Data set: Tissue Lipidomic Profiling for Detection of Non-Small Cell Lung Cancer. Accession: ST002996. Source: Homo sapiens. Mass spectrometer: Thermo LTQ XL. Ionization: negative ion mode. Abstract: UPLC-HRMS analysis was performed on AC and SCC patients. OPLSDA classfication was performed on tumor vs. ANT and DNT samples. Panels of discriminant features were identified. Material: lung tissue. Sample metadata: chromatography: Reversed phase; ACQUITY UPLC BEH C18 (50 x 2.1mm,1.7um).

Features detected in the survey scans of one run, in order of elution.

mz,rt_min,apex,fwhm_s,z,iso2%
935.569,5.61,1.5e5,26,1,-
923.386,5.61,1.5e5,22,-,-
888.541,5.61,1.5e5,13,-,-
145.051,5.61,1.4e5,18,-,-
745.434,5.61,1.2e5,12,-,-
754.504,5.61,1.2e5,20,-,-
473.283,5.61,1.1e5,26,-,-
742.504,5.61,9.8e4,17,-,-
136.862,5.61,9.3e4,22,-,-
196.062,5.61,9.0e4,23,-,-
925.391,5.61,8.5e4,13,-,-
918.550,5.61,8.2e4,11,-,-
208.848,5.61,6.5e4,17,-,-
168.056,5.61,6.0e4,9,-,-
788.549,5.63,5.2e5,13,1,14
157.051,5.63,2.1e5,32,-,-
920.385,5.63,1.2e5,11,-,-
157.040,5.63,1.2e5,32,-,-
120.055,5.63,1.1e5,30,-,-
165.905,5.63,1.1e5,16,-,-
136.050,5.63,7.9e4,29,-,-
919.385,5.63,6.2e4,7,-,-
130.040,5.65,2.3e5,38,-,-
760.501,5.65,1.7e5,28,-,-
289.073,5.65,1.1e5,31,-,-
922.386,5.65,1.0e5,15,-,-
834.566,5.65,1.0e5,19,-,-
207.050,5.65,1.0e5,28,-,-
756.517,5.65,9.2e4,9,-,-
228.798,5.65,8.0e4,21,-,-
194.035,5.65,7.3e4,28,-,-
532.926,5.65,6.9e4,24,-,-
216.041,5.65,6.7e4,13,-,-
806.498,5.65,6.0e4,16,-,-
845.429,5.67,1.3e5,18,-,-
184.051,5.67,1.3e5,32,-,-
106.040,5.67,1.1e5,37,-,-
207.030,5.67,1.0e5,38,-,-
208.026,5.67,8.5e4,8,-,-
159.055,5.67,7.4e4,17,-,-
